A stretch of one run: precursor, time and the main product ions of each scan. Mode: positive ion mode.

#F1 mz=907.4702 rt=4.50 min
{"msms": [[315.173,197],[428.257,183],[440.253,594],[441.259,202],[547.296,227],[573.307,341],[574.314,148],[863.469,999],[864.470,672],[865.481,153]]}

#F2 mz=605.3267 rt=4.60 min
{"msms": [[166.087,290],[180.100,335],[311.142,99],[315.053,133],[316.055,120],[341.193,541],[436.228,112],[480.127,999],[481.131,114],[605.329,225]]}

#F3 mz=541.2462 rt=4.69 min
{"msms": [[146.058,115],[180.102,149],[202.084,573],[325.153,287],[326.155,57],[437.231,66],[463.212,66],[481.218,352],[482.223,149],[541.241,999]]}

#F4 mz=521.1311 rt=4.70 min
{"msms": [[95.048,60],[124.075,112],[147.079,30],[180.101,999],[181.104,96],[224.073,105],[303.169,178],[304.176,45],[353.211,45],[363.196,38]]}

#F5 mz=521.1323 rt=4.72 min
{"msms": [[95.048,62],[124.076,138],[180.101,999],[181.104,118],[224.075,115],[303.170,198],[304.175,38],[307.207,24],[353.213,45],[485.376,24]]}

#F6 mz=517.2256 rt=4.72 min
{"msms": [[124.075,147],[133.100,52],[142.938,342],[180.101,999],[181.104,92],[224.075,89],[303.173,235],[381.209,52],[396.044,58],[423.214,63]]}

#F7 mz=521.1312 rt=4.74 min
{"msms": [[124.075,114],[129.100,32],[180.101,999],[181.105,178],[224.073,112],[303.170,215],[304.173,56],[339.268,34],[396.040,33],[485.382,33]]}

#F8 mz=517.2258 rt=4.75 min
{"msms": [[126.087,73],[129.102,73],[142.938,198],[180.101,999],[224.078,86],[261.149,68],[303.170,204],[335.086,76],[396.040,65],[485.376,66]]}

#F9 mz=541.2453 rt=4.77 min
{"msms": [[148.072,231],[168.098,61],[180.099,247],[202.084,999],[327.169,466],[365.171,53],[499.212,54],[541.247,87]]}

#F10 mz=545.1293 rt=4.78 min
{"msms": [[148.073,298],[166.083,22],[180.100,115],[184.073,26],[202.084,999],[203.086,121],[240.945,21],[327.169,263],[328.171,67],[545.124,36]]}

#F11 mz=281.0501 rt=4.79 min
{"msms": [[118.946,999],[136.959,438],[218.049,441],[219.051,141],[236.061,624],[251.046,230],[254.067,370],[256.080,94],[269.056,300],[272.073,183]]}

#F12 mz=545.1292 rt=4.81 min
{"msms": [[148.072,289],[149.077,39],[180.102,52],[181.110,21],[202.084,999],[203.086,132],[240.944,46],[327.168,361],[328.172,59],[420.227,57]]}

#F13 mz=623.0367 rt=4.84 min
{"msms": [[393.970,142],[413.979,114],[415.971,107],[455.989,168],[475.991,193],[477.991,236],[540.007,945],[541.012,130],[558.016,281],[623.031,999]]}

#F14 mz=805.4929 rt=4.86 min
{"msms": [[148.112,151],[180.102,529],[209.128,263],[305.187,518],[306.187,75],[388.225,65],[501.308,290],[502.315,80],[513.307,999],[514.309,304]]}

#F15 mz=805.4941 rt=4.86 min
{"msms": [[148.113,104],[180.101,574],[181.104,70],[209.128,285],[305.186,558],[306.189,117],[501.306,228],[502.308,114],[513.308,999],[514.310,318]]}

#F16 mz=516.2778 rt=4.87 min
{"msms": [[142.936,176],[162.111,999],[163.117,97],[180.102,255],[188.072,72],[313.157,260],[355.167,141],[389.227,69],[457.203,73],[485.373,73]]}

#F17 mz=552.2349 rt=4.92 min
{"msms": [[395.226,514],[396.231,244],[413.236,999],[414.238,259],[431.247,641],[449.257,305],[493.194,681],[511.203,863],[512.207,305],[529.214,644]]}

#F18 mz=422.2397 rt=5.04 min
{"msms": [[124.074,58],[130.065,300],[131.068,64],[166.087,364],[180.100,104],[235.127,51],[255.148,48],[277.132,45],[295.143,999],[296.148,170]]}

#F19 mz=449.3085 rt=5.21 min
{"msms": [[128.049,70],[130.066,118],[160.075,999],[161.075,120],[180.100,107],[253.189,66],[255.209,92],[256.228,229],[293.187,71],[325.157,105]]}

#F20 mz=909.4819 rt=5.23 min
{"msms": [[180.102,999],[305.183,417],[436.222,134],[442.272,726],[480.215,216],[573.305,760],[574.317,218],[605.296,143],[617.296,268],[618.301,149]]}

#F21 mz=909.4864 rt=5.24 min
{"msms": [[180.101,999],[305.185,282],[436.217,178],[442.270,794],[443.273,119],[480.217,170],[573.305,672],[574.311,204],[617.294,243],[618.299,133]]}

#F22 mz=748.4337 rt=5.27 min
{"msms": [[129.055,128],[180.101,673],[181.102,83],[303.169,89],[305.186,249],[331.168,161],[332.176,73],[455.268,103],[456.248,999],[457.252,206]]}

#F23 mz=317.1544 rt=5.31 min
{"msms": [[124.075,184],[180.101,999],[204.033,146],[206.049,132],[222.044,162],[224.058,429],[240.055,161],[242.070,204],[257.164,88],[258.067,79]]}

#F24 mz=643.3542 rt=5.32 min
{"msms": [[180.102,999],[181.104,113],[224.062,45],[284.074,40],[305.184,101],[347.135,42],[348.129,75],[464.828,42],[543.015,38],[620.313,40]]}

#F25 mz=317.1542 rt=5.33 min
{"msms": [[124.080,48],[180.101,999],[181.103,45],[204.032,134],[206.048,141],[222.042,146],[224.060,72],[240.054,71],[242.070,121],[258.061,46]]}

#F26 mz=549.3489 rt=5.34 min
{"msms": [[124.077,29],[134.096,175],[180.102,999],[181.104,131],[255.150,51],[257.164,288],[258.167,75],[299.179,56],[300.181,49],[424.263,53]]}

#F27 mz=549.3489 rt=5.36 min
{"msms": [[134.095,193],[180.102,999],[181.102,92],[222.056,58],[229.122,58],[251.196,70],[257.165,441],[258.165,153],[447.245,100],[465.255,84]]}

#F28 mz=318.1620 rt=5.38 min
{"msms": [[126.091,37],[138.090,49],[162.092,21],[180.102,999],[181.104,105],[206.048,315],[207.050,34],[224.059,228],[240.055,36],[242.069,162]]}

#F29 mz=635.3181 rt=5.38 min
{"msms": [[180.100,370],[331.134,389],[349.145,715],[350.145,158],[367.154,999],[385.145,176],[456.216,440],[510.229,547],[511.228,222],[635.313,330]]}

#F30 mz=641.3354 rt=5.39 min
{"msms": [[180.103,300],[224.065,800],[315.168,225],[337.149,999],[338.152,188],[349.146,295],[514.245,317],[621.322,503],[622.326,207],[641.330,800]]}

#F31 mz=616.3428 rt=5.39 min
{"msms": [[180.102,553],[181.104,51],[202.084,175],[305.185,160],[313.153,75],[315.168,999],[316.171,119],[327.168,413],[328.170,57],[510.229,69]]}

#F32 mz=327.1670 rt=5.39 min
{"msms": [[83.086,70],[159.077,51],[180.101,999],[181.104,169],[188.167,55],[206.047,161],[224.059,109],[225.065,49],[242.071,207],[325.178,38]]}

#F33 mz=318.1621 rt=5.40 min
{"msms": [[126.090,26],[138.091,59],[180.102,999],[181.105,130],[206.049,351],[207.052,34],[224.059,256],[225.061,29],[242.070,212],[243.074,28]]}

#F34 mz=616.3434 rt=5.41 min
{"msms": [[180.101,520],[181.105,60],[202.084,164],[305.186,136],[315.168,999],[316.170,116],[325.154,37],[327.168,497],[328.172,71],[510.228,83]]}

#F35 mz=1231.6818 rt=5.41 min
{"msms": [[619.349,160],[620.350,48],[635.316,150],[636.318,39],[637.314,34],[641.332,270],[642.343,26],[1228.646,29],[1229.652,125],[1231.669,999]]}

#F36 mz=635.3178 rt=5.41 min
{"msms": [[180.102,339],[331.134,395],[349.144,690],[350.144,165],[367.155,999],[368.155,164],[456.218,381],[510.227,542],[511.230,189],[635.313,351]]}

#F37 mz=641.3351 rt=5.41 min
{"msms": [[180.102,250],[212.067,114],[224.064,451],[337.151,999],[338.150,143],[349.148,283],[355.163,166],[514.244,103],[621.323,323],[641.331,554]]}

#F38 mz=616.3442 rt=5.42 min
{"msms": [[148.073,36],[180.102,330],[202.084,212],[305.186,69],[313.151,31],[315.168,999],[316.171,104],[327.168,508],[328.172,79],[510.226,60]]}

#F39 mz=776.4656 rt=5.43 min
{"msms": [[180.100,747],[181.106,63],[305.183,152],[306.187,86],[315.052,58],[360.203,58],[484.283,999],[485.287,320],[486.209,78],[652.496,61]]}

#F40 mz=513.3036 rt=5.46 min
{"msms": [[180.101,365],[429.230,197],[447.235,292],[449.258,115],[465.252,999],[466.255,254],[475.238,145],[483.262,70],[493.246,351],[511.275,76]]}

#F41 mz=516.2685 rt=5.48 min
{"msms": [[180.101,145],[429.231,453],[431.247,274],[447.243,562],[448.248,126],[449.261,219],[465.251,999],[466.254,434],[467.263,192],[493.246,156]]}

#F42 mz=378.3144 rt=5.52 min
{"msms": [[95.060,107],[110.069,56],[240.268,62],[305.265,71],[305.295,999],[306.294,156],[332.306,415],[333.311,115],[334.315,133],[378.314,465]]}

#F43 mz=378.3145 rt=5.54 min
{"msms": [[95.061,167],[291.279,63],[305.295,999],[306.294,97],[332.304,393],[333.308,97],[334.322,70],[335.322,62],[343.276,64],[378.312,304]]}

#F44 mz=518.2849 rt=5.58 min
{"msms": [[395.228,185],[413.236,819],[414.239,221],[431.246,999],[432.251,366],[435.244,48],[449.258,521],[450.260,116],[467.265,53],[495.258,94]]}

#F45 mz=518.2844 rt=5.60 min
{"msms": [[395.227,178],[413.236,658],[414.237,179],[431.247,999],[432.249,297],[449.258,784],[450.261,159],[467.270,362],[468.271,135],[477.254,82]]}

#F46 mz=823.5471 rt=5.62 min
{"msms": [[417.337,59],[431.244,59],[437.264,70],[449.259,33],[450.263,57],[609.207,37],[805.535,136],[806.542,59],[821.522,71],[823.541,999]]}

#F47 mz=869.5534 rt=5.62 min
{"msms": [[437.266,100],[473.234,61],[474.237,72],[475.240,91],[476.239,62],[805.546,55],[823.542,999],[824.545,657],[825.548,262],[826.539,62]]}

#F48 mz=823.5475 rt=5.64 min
{"msms": [[373.279,143],[413.262,156],[429.239,205],[435.248,999],[624.370,355],[624.873,268],[625.373,280],[819.503,390],[820.510,313],[821.522,566]]}

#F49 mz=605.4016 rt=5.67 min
{"msms": [[355.263,169],[357.277,207],[373.271,158],[401.253,294],[401.756,250],[402.254,152],[410.258,999],[410.760,601],[411.264,140],[605.398,481]]}

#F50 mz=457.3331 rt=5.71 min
{"msms": [[107.085,44],[140.076,45],[145.100,48],[157.099,43],[392.238,59],[411.222,41],[413.267,999],[414.271,442],[455.313,129],[457.333,192]]}

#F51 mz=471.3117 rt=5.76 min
{"msms": [[95.072,65],[165.089,52],[192.105,53],[427.213,63],[433.237,100],[445.227,228],[446.240,66],[447.247,62],[469.292,70],[471.309,999]]}

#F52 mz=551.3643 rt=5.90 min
{"msms": [[124.076,92],[136.112,556],[180.101,999],[181.103,98],[259.181,515],[260.183,72],[300.188,79],[301.187,100],[305.184,70],[426.275,224]]}

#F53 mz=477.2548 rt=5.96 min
{"msms": [[395.227,200],[396.223,141],[413.237,422],[414.240,248],[415.280,219],[431.248,999],[432.254,193],[449.256,717],[450.261,250],[467.264,204]]}

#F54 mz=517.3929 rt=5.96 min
{"msms": [[413.236,221],[414.235,68],[431.248,843],[432.250,243],[449.258,999],[450.264,177],[467.270,398],[468.267,164],[515.375,139],[517.388,272]]}

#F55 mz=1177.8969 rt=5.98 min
{"msms": [[357.279,822],[358.283,212],[375.290,399],[376.293,119],[393.301,72],[767.584,108],[768.586,58],[785.594,999],[786.597,526],[787.600,144]]}

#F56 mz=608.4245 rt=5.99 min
{"msms": [[339.268,48],[357.279,999],[358.282,306],[359.288,45],[412.273,76],[412.777,63],[421.278,45],[431.248,51],[449.257,94],[608.422,93]]}

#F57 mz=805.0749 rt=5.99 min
{"msms": [[357.279,48],[413.267,177],[414.269,53],[415.282,999],[416.286,197],[433.293,160],[434.296,35],[608.421,274],[608.922,202],[609.423,92]]}

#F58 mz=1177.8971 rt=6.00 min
{"msms": [[357.279,826],[358.283,220],[375.290,423],[376.293,102],[393.300,74],[767.583,88],[783.577,51],[785.593,999],[786.597,525],[787.599,147]]}

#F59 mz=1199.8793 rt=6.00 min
{"msms": [[413.265,284],[414.268,68],[415.282,760],[416.286,164],[433.292,126],[434.296,32],[805.558,62],[807.575,999],[808.579,544],[809.582,155]]}

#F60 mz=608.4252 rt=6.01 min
{"msms": [[339.270,70],[357.279,999],[358.281,256],[402.260,79],[410.261,87],[411.264,129],[411.764,75],[412.269,81],[447.237,65],[608.417,96]]}

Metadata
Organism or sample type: Homo sapiens
MS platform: maXis
Preparation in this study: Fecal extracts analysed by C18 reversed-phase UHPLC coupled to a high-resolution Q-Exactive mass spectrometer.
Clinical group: healthy
Material: feces
Dataset: IBD Severity Part 2 Human Samples
MassIVE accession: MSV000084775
